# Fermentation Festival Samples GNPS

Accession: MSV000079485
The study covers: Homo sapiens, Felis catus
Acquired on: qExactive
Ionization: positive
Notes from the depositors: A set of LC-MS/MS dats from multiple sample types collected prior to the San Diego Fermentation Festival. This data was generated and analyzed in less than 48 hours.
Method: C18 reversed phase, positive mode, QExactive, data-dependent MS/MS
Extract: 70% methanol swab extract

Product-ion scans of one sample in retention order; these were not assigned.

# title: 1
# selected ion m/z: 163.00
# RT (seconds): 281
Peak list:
105.0338  539
116.9663  281
139.9820  1000
145.0646  21

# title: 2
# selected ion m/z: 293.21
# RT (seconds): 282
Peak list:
105.0704  143
107.0858  209
109.0651  118
109.1014  165
119.0855  166
121.1014  194
123.0805  135
131.0852  151
133.1013  226
135.0801  197
135.1170  150
137.0960  125
145.1017  154
147.1166  192
149.0959  350
149.1324  113
151.1116  501
159.1167  104
163.1117  300
165.1270  149
173.1324  122
177.1270  164
179.1427  227
229.1948  114
247.2050  250
257.1890  137
275.2005  450
293.2101  1000

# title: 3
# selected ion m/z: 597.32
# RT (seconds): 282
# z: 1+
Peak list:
125.0962  38
171.1008  11
183.0990  82
189.1118  39
211.0938  195
227.1274  127
249.1095  41
387.2364  42
409.2188  506
415.2291  10
437.2141  209
597.3226  1000

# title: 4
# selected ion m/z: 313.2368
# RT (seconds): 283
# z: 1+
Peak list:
105.0703  44
107.0859  80
109.1014  106
113.0963  127
119.0856  39
121.1012  56
123.1171  33
125.0961  118
127.1119  41
131.0855  26
133.1011  121
135.1168  39
137.0963  25
147.1168  55
149.0960  49
149.1323  33
151.1116  127
161.1319  26
165.1272  253
179.1437  26
189.1121  52
207.1377  44
231.2104  29
241.1947  27
259.2057  67
277.2158  719
295.2262  1000
295.2813  34

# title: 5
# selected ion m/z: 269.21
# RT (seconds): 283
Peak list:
107.0856  306
109.1014  371
113.0599  359
119.0858  176
121.1013  1000
123.1167  420
125.0961  214
131.0855  143
133.1010  164
135.0801  197
135.1166  387
137.0959  122
145.1008  128
149.0960  303
149.1325  218
155.1066  112
157.0135  125
159.1165  177
167.1070  226
173.1310  113
191.1792  182
195.1011  172
205.1945  278
209.1892  151
215.1787  292
223.2050  190
233.1894  273
251.2000  317

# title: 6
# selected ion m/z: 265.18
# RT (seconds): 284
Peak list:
105.0700  85
107.0859  143
109.1013  107
117.0700  28
119.0855  52
121.0647  73
121.1013  106
123.0803  22
123.1168  60
131.0851  48
133.1013  26
135.0439  26
135.0802  163
135.1167  47
145.1004  23
147.1165  25
149.0959  116
153.0907  68
159.1164  46
163.1110  49
191.1064  87
205.1948  284
209.1172  127
219.1744  99
229.1946  56
247.1675  36
247.2061  130
265.1788  1000

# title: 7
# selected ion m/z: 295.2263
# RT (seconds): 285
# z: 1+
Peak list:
105.0701  201
107.0858  335
109.1013  341
111.0807  155
113.0964  155
119.0856  178
121.1012  248
123.1166  131
125.0962  229
131.0853  92
133.1010  284
135.1167  218
137.0960  87
139.1114  119
147.1166  238
149.0960  86
149.1324  183
151.1115  239
161.1324  140
165.1270  417
175.1480  98
179.1427  314
231.2105  82
241.1949  91
249.2207  110
259.2056  156
277.2156  1000
295.2262  667

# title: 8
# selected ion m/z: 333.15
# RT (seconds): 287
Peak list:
105.0338  159
106.0371  75
149.0596  1000
150.0629  937

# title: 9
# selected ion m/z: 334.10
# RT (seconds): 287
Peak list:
105.0338  967
106.0372  45
149.0596  1000
150.0629  175
151.0651  97
160.9900  21
179.0013  114
197.0119  231
215.0223  55
267.0536  165
285.0641  42
327.0530  40
334.0953  25

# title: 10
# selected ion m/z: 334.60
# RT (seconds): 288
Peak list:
105.0337  1000
106.0370  112
149.0595  976
150.0628  244
151.0649  88
179.0012  74
197.0118  291
198.0152  30
215.0223  81
267.0534  168
268.0569  30
285.0638  38
327.0532  42

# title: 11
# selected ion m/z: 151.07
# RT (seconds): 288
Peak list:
105.0338  691
105.0701  21
106.0371  538
107.0398  1000
107.0855  61
109.1017  21

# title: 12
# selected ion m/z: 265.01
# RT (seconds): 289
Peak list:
105.0338  867
105.0699  81
121.1012  35
126.9840  58
128.9633  65
136.9680  39
150.9839  890
168.9941  24
176.9993  98
182.9737  203
194.9737  258
195.0105  84
200.9845  128
212.9842  1000
220.9887  169
230.9948  54
238.9997  452

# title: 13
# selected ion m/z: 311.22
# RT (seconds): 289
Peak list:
105.0702  69
107.0859  108
109.0651  72
109.1015  181
119.0856  116
121.1014  75
123.0806  140
123.1169  66
125.0962  78
131.0857  83
133.1012  127
135.0802  66
135.1168  75
137.0960  1000
141.0910  374
147.1167  109
151.1117  145
155.1065  155
159.1167  87
163.1113  86
169.1219  61
173.1322  107
177.1275  92
191.1425  94
229.1944  67
247.2053  107
275.2003  271
293.2106  490

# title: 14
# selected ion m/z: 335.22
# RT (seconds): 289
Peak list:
105.0338  1000
106.0371  284
107.0396  24
149.0596  825
150.0629  390
151.0651  105
152.0674  45
179.0012  62
197.0119  250
198.0152  81
215.0224  81
216.0255  24
267.0536  129
268.0569  67
285.0642  29
327.0527  24
328.0570  21
335.2187  203

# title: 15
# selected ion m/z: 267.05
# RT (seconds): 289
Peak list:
105.0338  131
109.1015  25
153.9922  25
155.0704  50
160.9912  27
164.9957  26
179.0014  216
197.0120  1000
214.9872  55
215.0224  343
226.9841  36
249.1845  26
265.0003  24
267.0536  127

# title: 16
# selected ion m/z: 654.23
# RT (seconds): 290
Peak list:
337.1039  557
338.1074  1000
339.1100  974
340.1126  515

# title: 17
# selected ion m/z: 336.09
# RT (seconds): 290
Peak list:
105.0338  1000
106.0371  152
149.0596  859
150.0629  163
151.0652  81
152.0675  43
182.9937  32
197.0121  50
198.0156  24
201.0047  194
219.0152  53
271.0461  114
289.0576  35
294.2439  27
331.0461  22
336.0933  21

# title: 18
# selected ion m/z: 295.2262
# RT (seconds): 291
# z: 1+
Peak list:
105.0703  367
107.0857  573
109.1014  493
111.0808  190
119.0858  744
121.1015  395
123.0804  390
123.1171  271
125.0960  281
133.1011  731
135.1168  471
137.0960  296
141.1273  909
147.1165  414
149.1322  278
151.0755  188
151.1117  375
153.1272  721
161.1322  532
165.1273  175
171.1169  172
179.1429  536
231.2105  518
241.1951  171
249.2205  797
259.2052  357
277.2159  1000
295.2260  400

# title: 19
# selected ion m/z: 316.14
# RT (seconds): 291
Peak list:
105.0338  250
106.0371  153
149.0596  1000
150.0629  996

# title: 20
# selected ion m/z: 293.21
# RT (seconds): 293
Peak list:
105.0702  76
107.0855  175
109.0651  88
109.1014  188
119.0859  149
121.1012  131
123.0806  105
127.1118  77
131.0856  108
133.1009  126
135.1169  105
137.0958  175
145.1012  76
147.1162  83
149.0963  225
151.1117  1000
155.1066  189
159.1167  117
163.1116  142
165.1273  82
177.1276  151
179.1430  229
223.1327  96
229.1951  91
247.2050  163
257.1894  90
275.1996  298
293.2109  670

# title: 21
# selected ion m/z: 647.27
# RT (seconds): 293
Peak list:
105.0339  120
149.0596  1000
150.0629  313
227.1284  22
273.0220  21
333.2029  229
337.1049  58

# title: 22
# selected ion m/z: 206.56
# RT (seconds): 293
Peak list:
105.0339  1000
106.0372  27
160.9911  22
179.0015  201
197.0121  457

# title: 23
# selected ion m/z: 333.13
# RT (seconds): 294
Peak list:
105.0338  134
106.0371  66
149.0597  1000
150.0630  945

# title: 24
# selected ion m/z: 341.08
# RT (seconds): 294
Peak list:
105.0338  1000
105.0700  26
107.0859  30
109.1017  26
121.1014  52
148.9884  50
149.0597  977
163.0749  121
165.1275  25
197.0122  23
218.9930  49
237.0044  85
263.0197  77
267.0533  61
269.1352  65
277.2149  44
281.0312  114

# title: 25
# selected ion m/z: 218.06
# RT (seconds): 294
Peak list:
105.0339  1000
106.0372  27
179.0014  112
197.0120  499
215.0224  174

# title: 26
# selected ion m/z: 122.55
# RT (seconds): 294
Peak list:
100.0247  916
105.0339  1000
105.0703  181
116.9664  332

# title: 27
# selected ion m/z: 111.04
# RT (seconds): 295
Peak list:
106.0148  1000

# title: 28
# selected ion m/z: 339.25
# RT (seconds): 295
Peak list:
121.1013  9
283.1145  33
321.2062  10
339.2501  1000

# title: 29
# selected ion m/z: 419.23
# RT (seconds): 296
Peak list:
123.0078  149
141.0181  584
159.0287  563
169.0130  615
187.0236  1000
197.0807  31
215.0184  184
225.0764  35
243.0859  42

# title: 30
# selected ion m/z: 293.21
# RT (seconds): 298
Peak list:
105.0337  18
105.0700  17
107.0856  27
109.0651  17
109.1014  38
119.0855  23
121.1008  28
123.0804  26
123.1166  19
125.0963  23
131.0855  19
133.1013  28
135.0804  17
137.0959  21
145.1010  22
149.0597  177
149.0961  38
151.1116  120
159.1166  20
163.1117  49
165.1270  28
167.1074  23
177.1275  28
223.1330  24
247.2058  36
257.1893  18
275.2004  80
293.2104  1000

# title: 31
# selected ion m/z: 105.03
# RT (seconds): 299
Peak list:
103.0545  18
105.0338  1000

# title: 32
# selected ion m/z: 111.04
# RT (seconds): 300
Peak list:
111.0202  78
111.0442  473
111.0557  66
111.0807  1000
111.0918  164

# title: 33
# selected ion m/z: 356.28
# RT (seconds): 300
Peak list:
109.1015  235
121.1012  72
123.1169  132
127.1118  182
128.1433  390
135.1169  114
137.0962  118
140.1063  109
153.1273  100
154.1224  704
155.1431  70
158.1171  88
169.1221  496
169.1583  70
170.1534  82
172.1329  700
183.1382  134
196.1328  252
251.2368  131
261.2206  234
278.2470  216
279.2315  358
292.2347  237
296.2579  1000
314.2694  84
320.2593  75
338.2687  208
356.2794  519

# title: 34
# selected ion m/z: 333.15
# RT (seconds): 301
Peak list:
105.0337  144
106.0372  76
109.1015  29
121.0285  26
127.1117  29
135.1166  23
149.0597  1000
150.0630  915
151.0649  24
165.0549  33
166.0579  35
167.0593  38
280.2346  30

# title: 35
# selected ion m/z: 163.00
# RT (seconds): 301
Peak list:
105.0338  260
107.0858  45
116.9664  306
121.1014  26
139.9821  1000
145.0645  31

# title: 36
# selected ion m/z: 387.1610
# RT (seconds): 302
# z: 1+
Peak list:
136.9213  82
154.9319  249
172.9426  740
190.9531  547
208.9637  23
243.1636  20
305.1073  36
323.1196  263
341.1300  1000
359.1404  134

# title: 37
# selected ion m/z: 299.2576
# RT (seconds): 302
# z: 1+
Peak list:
105.0703  138
107.0859  370
109.1014  1000
111.0806  141
111.1170  427
119.0857  321
121.1011  332
123.1169  816
125.1325  131
133.1011  437
135.1165  253
137.0960  157
137.1324  453
141.1272  963
147.1166  366
149.1324  216
151.1118  177
151.1475  120
155.1428  857
161.1323  405
163.1476  211
165.1272  143
175.1480  206
189.1637  167
235.2417  203
245.2260  537
253.2513  316
263.2364  258

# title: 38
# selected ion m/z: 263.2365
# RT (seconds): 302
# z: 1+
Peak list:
105.0701  145
107.0858  207
109.1014  510
111.0808  57
119.0857  250
121.1013  313
123.1169  319
133.1012  335
135.1168  231
137.0961  84
137.1325  129
147.1167  338
149.1324  259
151.1116  53
151.1481  94
161.1324  302
163.1478  176
165.1272  46
165.1638  116
175.1480  238
177.1638  69
179.1788  79
189.1640  152
203.1793  56
205.1949  52
219.2108  90
245.2261  1000
263.2365  925

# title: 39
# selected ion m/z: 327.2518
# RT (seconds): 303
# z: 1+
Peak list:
105.0702  245
107.0859  432
109.1014  876
111.1171  330
119.0856  217
121.1012  387
123.1166  364
125.0961  230
133.1012  338
135.1168  323
137.0961  214
137.1321  195
147.1169  323
149.1324  340
151.1115  186
161.1323  249
163.1481  191
175.1481  159
179.1431  155
193.1221  574
235.2411  171
245.2262  612
263.2366  516
273.2209  212
291.1956  254
291.2314  897
309.2407  280
327.2508  1000

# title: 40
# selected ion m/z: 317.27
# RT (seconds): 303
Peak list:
105.0701  209
107.0858  406
109.1014  1000
111.0807  142
111.1170  470
119.0857  333
121.1013  370
123.1169  708
125.1325  126
133.1012  607
135.1168  322
137.0961  236
137.1324  365
141.1272  557
147.1166  521
149.1325  259
151.1114  200
151.1481  137
155.1429  625
161.1323  386
163.1479  197
165.1273  216
175.1481  313
179.1431  166
189.1635  198
245.2259  586
253.2515  141
263.2366  233

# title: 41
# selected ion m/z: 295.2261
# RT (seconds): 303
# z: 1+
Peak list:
107.0858  472
109.1014  1000
119.0856  226
121.1013  725
123.1169  562
125.0960  393
127.1117  452
133.1009  213
135.0805  166
135.1168  826
137.1325  274
139.1116  197
141.1272  236
147.1165  197
149.0962  165
149.1323  363
153.1270  520
159.1172  152
161.1320  179
163.1119  154
163.1474  213
169.1219  227
173.1324  189
181.1582  155
233.2261  162
243.2103  269
261.2209  587
279.2310  799

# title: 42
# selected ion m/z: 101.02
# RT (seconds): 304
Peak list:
101.0237  1000
101.0597  168
101.0719  30
101.0794  194

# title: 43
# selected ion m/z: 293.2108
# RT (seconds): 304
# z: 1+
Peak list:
105.0701  31
107.0858  51
109.0650  35
109.1013  50
119.0856  46
121.1013  49
123.0804  35
127.1116  65
131.0857  46
133.1012  42
135.1168  43
145.1011  49
147.0805  31
149.0960  195
151.1116  105
159.1169  36
163.1115  174
165.1272  30
177.1275  36
179.1429  252
187.1122  31
195.1381  29
205.1225  29
209.1162  34
223.1326  99
247.2055  213
275.2004  154
293.2106  1000

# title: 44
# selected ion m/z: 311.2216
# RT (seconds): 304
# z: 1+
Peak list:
105.0702  34
107.0858  59
109.0650  64
109.1015  65
119.0857  28
121.1012  71
125.0961  37
127.1118  65
131.0855  41
133.1010  33
135.1168  44
139.1117  34
145.1010  38
147.1170  33
149.0961  114
153.0544  27
159.1164  24
163.1115  67
165.1273  28
167.1065  82
179.1428  77
195.1386  25
209.1171  39
229.1950  36
247.2053  302
265.2161  24
275.2002  152
293.2106  1000

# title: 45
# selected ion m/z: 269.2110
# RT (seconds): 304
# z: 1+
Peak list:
107.0860  277
109.1015  621
111.0443  114
111.0806  58
119.0856  67
121.1013  439
123.1169  217
125.0965  104
127.1118  102
131.0853  44
133.1010  140
135.1168  355
147.1169  141
149.0959  47
149.1324  177
151.1482  128
159.1168  47
163.1477  102
167.1435  64
169.1587  674
191.1789  144
205.1951  167
209.1899  1000
215.1787  252
223.2058  48
233.1899  117
251.2002  437
269.2107  870

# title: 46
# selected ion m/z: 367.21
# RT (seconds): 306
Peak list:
107.0862  42
108.9948  22
109.0655  25
109.1018  39
119.0856  42
121.1011  43
125.0960  87
131.0853  33
133.1015  28
147.1167  46
161.1326  31
181.0834  296
197.1135  29
199.1492  25
211.0938  1000
227.0886  114

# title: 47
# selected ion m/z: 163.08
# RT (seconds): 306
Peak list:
105.0338  303
116.9664  281
119.0493  412
139.9820  1000
145.0644  33

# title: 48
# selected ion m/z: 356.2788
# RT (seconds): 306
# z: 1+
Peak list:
107.0859  50
109.1013  47
121.1014  87
128.1433  36
135.1168  67
140.1064  24
142.1589  1000
149.1319  43
167.1428  67
184.1694  235
233.2257  77
243.2108  34
251.2365  28
261.2210  199
278.2473  137
279.2313  76
296.2578  675
314.2691  46
320.2576  63
338.2684  147
356.2788  271

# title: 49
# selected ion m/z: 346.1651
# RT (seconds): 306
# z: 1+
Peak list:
105.0338  67
119.0492  204
149.0596  696
163.0752  1000

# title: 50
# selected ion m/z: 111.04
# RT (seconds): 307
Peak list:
102.9562  1000
103.8904  533

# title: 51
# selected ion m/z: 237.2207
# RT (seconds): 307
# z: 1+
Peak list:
107.0858  380
109.0652  152
109.1014  504
111.0808  132
111.1171  174
113.0959  51
121.1013  586
123.1168  333
125.0960  76
125.1326  46
127.1118  45
133.1013  23
135.1168  774
137.1323  203
139.1116  76
149.1324  564
151.1479  71
153.0544  22
153.1274  60
163.1479  357
165.1639  27
167.1428  29
177.1639  117
181.1583  47
185.1008  22
191.1788  53
219.2104  1000
237.2208  915
